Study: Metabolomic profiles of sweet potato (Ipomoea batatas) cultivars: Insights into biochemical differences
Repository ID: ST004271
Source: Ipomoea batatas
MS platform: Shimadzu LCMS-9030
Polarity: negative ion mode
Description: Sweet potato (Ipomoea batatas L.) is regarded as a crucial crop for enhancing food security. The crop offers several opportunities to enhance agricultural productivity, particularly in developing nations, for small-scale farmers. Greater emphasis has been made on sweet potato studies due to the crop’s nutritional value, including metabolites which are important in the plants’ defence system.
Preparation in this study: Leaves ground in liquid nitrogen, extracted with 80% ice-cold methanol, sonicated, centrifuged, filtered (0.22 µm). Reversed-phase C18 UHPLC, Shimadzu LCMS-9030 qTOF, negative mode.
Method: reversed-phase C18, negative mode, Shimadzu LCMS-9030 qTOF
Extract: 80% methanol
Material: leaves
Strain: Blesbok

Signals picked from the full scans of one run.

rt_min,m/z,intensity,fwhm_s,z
6.48,560.871,3.2e3,5,-
6.48,253.093,1.6e3,5,-
6.48,561.727,1.2e3,1,-
6.48,562.552,9.8e2,3,-
6.48,513.464,9.4e2,5,-
6.49,560.086,2.5e3,2,-
6.49,561.896,2.2e3,7,-
6.49,551.406,2.0e3,5,-
6.49,560.394,1.8e3,5,-
6.49,562.037,1.7e3,7,-
6.49,560.139,3.4e3,5,-
6.49,779.465,2.3e3,6,1
6.49,577.257,1.7e3,4,-
6.49,562.912,1.5e3,2,-
6.50,560.224,3.7e3,5,2
6.50,560.754,3.0e3,7,2
6.50,561.070,3.0e3,7,-
6.50,549.539,1.6e3,1,3
6.50,513.446,1.3e3,1,-
6.50,563.075,9.2e2,13,-
6.50,561.035,3.5e3,7,-
6.50,603.340,2.9e3,7,-
6.50,549.453,1.7e3,3,-
6.50,561.813,1.5e3,6,3
6.50,721.511,3.6e3,2,-
6.50,561.518,1.9e3,13,-
6.50,550.518,1.4e3,2,3
6.51,561.947,2.2e3,4,-
6.51,561.584,2.0e3,2,-
6.51,562.951,1.6e3,4,-
6.51,561.873,1.5e3,5,-
6.51,559.102,1.3e3,2,-
6.51,552.405,1.2e3,2,-
6.51,561.752,1.2e3,4,-
6.51,560.810,3.6e3,7,-
6.51,560.642,3.3e3,5,-
6.51,559.760,2.1e3,3,-
6.51,100.933,3.6e3,13,-
6.51,560.781,2.6e3,12,-
6.51,406.260,2.3e3,5,-
6.51,556.757,1.3e3,2,-
6.51,555.296,1.2e3,1,-
6.51,563.106,1.1e3,6,-
6.52,553.289,3.6e3,12,-
6.52,549.403,1.7e3,13,-
6.52,562.546,1.4e3,2,-
6.52,721.490,1.0e3,6,-
6.52,559.782,3.4e3,12,-
6.52,561.172,2.0e3,5,-
6.52,561.226,2.0e3,6,1
6.52,559.746,1.3e3,1,-
6.52,561.632,1.2e3,4,-
6.53,277.154,3.0e3,4,-
6.53,560.669,2.3e3,3,3
6.53,551.436,1.9e3,5,-
6.53,562.428,2.2e3,13,-
6.53,560.693,1.8e3,5,-
6.53,549.435,3.3e3,1,-
6.53,513.431,1.8e3,1,-
6.53,562.536,1.8e3,4,-
6.53,561.781,1.2e3,5,-
6.53,556.870,1.2e3,2,-
6.53,722.506,1.1e3,3,-
6.53,555.285,1.0e3,2,-
6.54,562.462,2.5e3,12,-
6.54,988.579,2.6e3,7,1
6.54,678.209,1.2e3,4,-
6.54,543.255,9.7e2,8,-
6.54,559.184,1.1e3,3,-
6.55,550.413,1.9e3,3,-
6.55,677.204,1.4e3,6,-
6.55,773.375,1.3e3,5,-
6.55,991.582,1.2e3,4,-
6.55,649.265,9.4e2,6,-
6.55,737.225,3.8e3,6,1
6.55,542.251,2.9e3,6,-
6.55,364.250,1.6e3,6,-
6.55,723.615,1.2e3,2,-
6.56,777.300,1.3e3,5,1
6.56,643.269,1.1e3,4,-
6.56,574.189,1.5e3,5,1
6.56,559.219,1.4e3,2,-
6.56,520.260,1.6e3,6,-
6.57,775.354,2.4e3,7,1
6.57,559.971,1.6e3,2,-
6.57,716.354,1.6e3,6,-
6.57,614.289,1.4e3,4,-
6.57,779.306,1.1e3,4,-
6.57,634.247,3.1e3,8,1
6.57,630.304,2.5e3,7,-
6.57,775.180,2.0e3,5,1
6.57,535.314,2.2e3,4,1
6.57,823.435,1.4e3,6,-
6.57,627.213,1.1e3,5,-
6.58,560.423,2.7e3,13,-
6.58,648.262,2.2e3,7,-
6.58,591.258,1.6e3,8,1
6.58,555.289,9.9e2,3,-
6.58,796.315,2.3e3,5,1
6.59,297.243,1.8e3,4,1
6.59,559.643,1.7e3,2,-
6.59,643.263,1.0e3,7,-
6.59,663.244,1.0e3,3,-
6.59,497.253,1.5e3,11,-
6.60,554.288,1.5e3,12,-
6.60,562.464,2.5e3,2,-
6.60,540.236,1.7e3,8,-
6.60,562.551,1.4e3,2,3
6.60,563.014,1.1e3,12,-
6.61,632.247,1.9e3,10,-
6.61,596.289,1.6e3,9,-
6.61,551.501,1.1e3,1,-
6.61,560.085,2.8e3,10,-
6.61,561.404,2.5e3,5,-
6.61,562.984,1.3e3,5,-
6.61,552.411,1.1e3,3,-
6.61,628.305,9.3e2,5,-
6.61,561.453,3.6e3,12,-
6.61,562.008,1.9e3,6,-
6.61,560.693,1.9e3,3,-
6.61,561.582,1.8e3,5,-
6.61,561.551,1.8e3,5,-
6.61,562.538,1.6e3,4,2
6.61,625.299,1.3e3,6,-
6.62,559.725,2.6e3,5,-
6.62,562.501,2.3e3,11,-
6.62,561.202,2.1e3,3,1
6.62,561.141,2.0e3,5,-
6.62,132.923,1.3e3,8,-
6.62,112.985,9.5e2,7,-
6.62,277.152,3.4e3,2,-
6.62,561.107,2.6e3,5,1
6.62,561.846,2.1e3,5,-
6.62,627.301,2.1e3,5,-
6.62,562.913,1.5e3,5,-
6.62,556.615,1.3e3,2,-
6.62,549.809,1.2e3,2,-
6.63,560.587,3.3e3,4,3
6.63,277.157,2.6e3,5,-
6.63,604.343,1.1e3,13,-
6.63,549.982,1.1e3,3,-
6.63,563.485,9.7e2,12,-
6.63,559.760,2.0e3,3,-
6.63,561.924,1.8e3,5,-
6.63,596.231,1.8e3,5,1
6.63,249.150,1.7e3,3,-
6.63,562.068,1.7e3,5,-
6.63,549.541,1.4e3,1,-
6.63,608.227,1.3e3,6,-
6.63,117.928,1.2e3,15,-
6.63,560.642,3.4e3,4,-
6.63,560.139,3.0e3,3,-
6.63,515.314,2.8e3,6,1
6.63,616.238,1.2e3,6,-
6.63,661.240,1.1e3,7,-
6.63,556.858,1.0e3,2,-
6.64,550.411,2.7e3,3,-
6.64,611.239,1.5e3,6,-
6.64,563.529,1.0e3,11,-
6.64,562.626,9.4e2,3,-
6.64,561.976,2.8e3,5,-
6.64,570.284,1.2e3,3,-
6.64,562.397,1.1e3,5,-
6.64,559.098,1.0e3,2,-
6.64,612.231,1.0e3,9,-
6.65,723.531,2.5e3,2,-
6.65,561.226,1.7e3,5,-
6.65,562.581,1.1e3,5,-
6.65,559.744,1.9e3,9,-
6.66,561.429,2.3e3,5,-
6.66,550.396,1.4e3,1,-
6.66,811.470,1.2e3,4,-
6.66,723.545,1.2e3,3,-
6.66,527.255,2.1e3,8,-
6.66,578.096,1.4e3,2,-
6.66,662.248,1.2e3,2,-
6.66,773.377,9.2e2,2,-
6.66,539.254,1.3e3,8,-
6.66,576.993,1.2e3,1,-
6.66,714.249,9.7e2,20,-
6.66,566.327,9.2e2,5,-
6.67,593.409,3.2e3,1,-
6.67,635.231,2.3e3,4,1
6.67,559.563,1.8e3,12,-
6.68,662.260,1.2e3,5,-
6.68,560.125,9.3e2,2,-
6.68,580.868,9.8e2,2,-
6.68,602.220,9.6e2,3,-
6.68,560.458,3.5e3,2,-
6.68,134.894,3.0e3,3,-
6.68,560.578,1.3e3,2,-
6.68,136.891,1.2e3,3,-
6.68,593.998,9.8e2,1,-
6.69,560.068,1.7e3,2,-
6.69,560.261,1.4e3,2,-
6.69,576.922,1.3e3,2,-
6.69,560.537,1.2e3,2,-
6.69,580.971,1.7e3,2,-
6.69,575.501,9.7e2,1,-
6.69,574.795,9.4e2,2,-
6.69,574.475,9.6e2,3,-
6.70,576.961,2.2e3,2,-
6.70,560.219,1.5e3,2,-
6.70,713.160,1.5e3,3,1
6.70,582.280,1.4e3,15,-
6.70,575.078,1.1e3,2,-
6.70,560.442,3.4e3,2,1
6.70,560.013,1.6e3,1,-
6.70,575.909,1.1e3,3,2
6.70,576.111,9.3e2,1,-
6.71,576.757,1.6e3,2,-
6.71,576.262,1.3e3,2,-
6.71,575.130,1.2e3,2,-
6.71,576.334,1.1e3,1,-
6.71,579.868,2.2e3,3,-
6.71,581.003,2.1e3,12,-
6.71,573.944,1.5e3,4,-
6.71,576.786,1.4e3,1,-
6.71,559.546,1.3e3,1,-
6.71,595.022,1.2e3,2,-
6.71,593.792,1.1e3,1,-
6.71,559.427,1.2e3,6,-
6.72,579.509,3.3e3,15,-
6.72,579.542,2.7e3,16,-
6.72,581.061,1.4e3,15,-
6.72,574.861,1.4e3,2,-
6.72,579.653,1.1e3,7,-
6.72,575.109,1.1e3,3,-
6.72,574.547,1.1e3,2,3
6.72,579.359,2.8e3,15,-
6.72,580.548,1.9e3,15,-
6.72,581.030,1.7e3,15,-
6.72,576.594,1.4e3,5,-
6.72,575.015,1.3e3,3,-
6.72,574.925,1.2e3,2,2
6.72,593.878,1.1e3,3,-
6.72,580.811,1.0e3,13,-
6.73,580.434,3.0e3,14,-
6.73,576.886,1.7e3,2,-
6.73,573.094,1.4e3,3,-
6.73,531.309,1.3e3,7,-
6.73,575.024,1.3e3,2,-
6.73,576.690,1.2e3,3,-
6.73,579.476,3.2e3,15,-
6.73,581.093,1.2e3,16,-
6.73,574.582,9.5e2,3,-
6.73,559.446,3.0e3,2,-
6.73,578.673,2.7e3,12,-
6.73,576.064,1.4e3,2,-
6.73,574.423,1.4e3,1,-
6.73,573.792,1.2e3,3,-
6.73,575.674,1.1e3,5,-
6.74,574.972,1.6e3,1,-
6.74,574.688,1.5e3,3,-
6.74,574.261,1.3e3,3,-
6.74,575.221,1.1e3,4,-
6.74,691.204,9.6e2,6,-
6.74,579.851,3.9e3,2,-
6.74,575.794,1.1e3,1,2
6.74,676.200,1.1e3,5,-
6.75,580.364,2.4e3,14,-
6.75,579.771,1.8e3,8,-
6.75,579.596,1.4e3,4,-
6.75,582.040,1.2e3,8,-
6.75,581.588,1.1e3,16,-
6.75,574.771,1.1e3,3,-
6.75,581.421,9.3e2,7,-
6.75,580.097,2.9e3,8,-
6.75,579.576,2.6e3,8,-
6.75,579.801,2.2e3,14,-
6.75,580.512,2.0e3,15,-
6.75,576.908,1.8e3,2,-
6.75,575.195,1.6e3,2,2
6.75,575.599,1.6e3,2,-
6.75,580.894,1.6e3,14,-
6.75,603.169,1.5e3,6,1
6.75,574.562,1.4e3,2,2
6.75,576.643,1.3e3,2,-
6.75,574.375,1.2e3,2,-
6.75,575.417,1.1e3,3,3
6.75,576.534,1.1e3,3,-
6.75,581.446,1.0e3,14,2
6.75,576.459,1.0e3,2,-
6.75,582.007,9.2e2,16,2
6.75,580.475,2.8e3,12,2
6.75,580.168,1.6e3,16,2
6.75,574.797,1.6e3,3,-
6.75,574.940,1.4e3,6,-
6.75,675.202,1.3e3,6,-
6.75,576.134,1.0e3,3,-
6.76,574.809,2.1e3,1,-
6.76,579.623,1.5e3,12,-
6.76,581.123,1.2e3,12,2
6.76,574.120,1.0e3,1,2
6.76,576.504,9.8e2,2,-
6.76,575.330,9.6e2,2,2
6.76,578.761,3.7e3,16,3
6.76,580.584,1.6e3,15,-
6.76,576.258,1.5e3,4,-
6.76,594.058,1.5e3,1,-
6.76,581.512,1.3e3,16,-
6.76,572.978,9.1e2,4,3
6.76,575.071,1.5e3,2,-
6.76,597.289,1.1e3,9,-
6.76,574.902,1.1e3,2,-
6.76,575.487,1.1e3,5,-
6.77,580.062,2.7e3,13,3
6.77,579.801,2.2e3,14,-
6.77,574.933,1.7e3,2,-
6.77,574.703,1.5e3,1,3
6.77,574.840,1.3e3,1,-
6.77,575.108,9.3e2,2,-
6.77,573.211,9.2e2,1,-
6.77,576.808,1.6e3,2,-
6.77,576.868,1.3e3,3,-
6.77,574.220,1.2e3,2,-
6.77,581.478,1.1e3,16,-
6.77,574.431,1.0e3,3,-
6.77,594.962,9.6e2,6,-
6.77,594.520,9.4e2,3,-
6.78,574.978,1.4e3,4,1
6.78,681.194,1.3e3,13,-
6.78,576.309,1.2e3,3,-
6.78,573.326,9.4e2,2,-
6.78,579.973,3.8e3,9,-
6.78,575.256,1.8e3,5,-
6.78,576.112,1.2e3,2,-
6.78,574.859,1.1e3,1,-
6.78,574.262,9.4e2,2,-
6.78,771.313,9.1e2,5,-
6.78,596.284,2.2e3,11,-
6.78,575.349,1.3e3,4,3
6.78,573.293,9.8e2,2,-
6.78,593.835,9.2e2,4,-
6.79,580.135,2.5e3,13,2
6.79,594.398,2.4e3,4,-
6.79,580.927,1.9e3,16,-
6.79,580.866,1.3e3,10,-
6.80,576.929,1.4e3,3,-
6.80,594.558,1.1e3,2,-
6.80,594.849,9.6e2,8,-
6.80,575.153,9.7e2,2,-
6.81,574.486,1.1e3,2,3
6.81,661.262,2.7e3,12,1
6.81,593.126,1.3e3,4,2
6.81,594.011,9.8e2,2,-
6.81,565.270,1.9e3,6,-
6.81,553.296,1.8e3,2,-
6.81,574.675,1.8e3,3,-
6.81,574.584,1.2e3,1,-
6.81,574.740,1.2e3,2,-
6.82,580.118,1.9e3,1,-
6.82,717.188,1.9e3,10,-
6.82,593.184,1.8e3,3,-
6.82,561.458,1.4e3,2,-
6.82,561.482,1.1e3,5,-
6.82,713.245,2.3e3,22,-
6.82,574.559,1.0e3,2,-
6.83,594.107,1.0e3,5,-
6.83,579.595,9.4e2,2,-
6.83,576.677,9.4e2,2,-
6.83,579.913,3.2e3,14,-
6.83,579.185,2.9e3,9,-
6.83,574.503,1.3e3,2,-
6.83,576.834,1.3e3,2,-
6.83,572.297,1.2e3,7,-
6.83,575.816,9.5e2,3,-
6.84,576.012,9.4e2,2,-
6.84,594.418,1.6e3,2,-
6.84,200.859,1.0e3,17,-
6.84,573.290,1.0e3,2,-
6.84,581.975,9.2e2,11,-
6.84,574.968,1.4e3,2,-
6.84,576.894,1.1e3,2,-
6.84,574.295,1.0e3,2,-
6.85,731.204,1.7e3,10,-
6.85,580.846,1.4e3,9,-
6.85,697.228,1.3e3,16,-
6.85,574.811,1.2e3,2,-
6.85,309.174,3.7e3,10,-
6.85,574.566,1.3e3,2,-
6.85,718.194,1.3e3,14,-
6.85,581.930,9.5e2,16,-
6.86,574.535,1.5e3,2,2
6.86,574.988,1.5e3,3,-
6.86,299.259,9.3e2,12,-
6.86,576.332,2.4e3,7,-
6.86,574.701,1.2e3,2,3
6.86,578.647,3.2e3,11,3
6.86,476.413,1.2e3,1,-
6.86,593.169,9.7e2,2,-
6.86,576.594,9.4e2,3,-
6.86,575.558,9.1e2,3,-
6.87,576.974,2.5e3,3,-
6.87,574.460,1.9e3,1,-
6.87,579.706,1.8e3,5,-
6.87,575.451,1.1e3,4,-
6.87,581.897,9.6e2,11,-
6.87,478.285,2.3e3,6,1
6.87,576.855,9.4e2,1,-
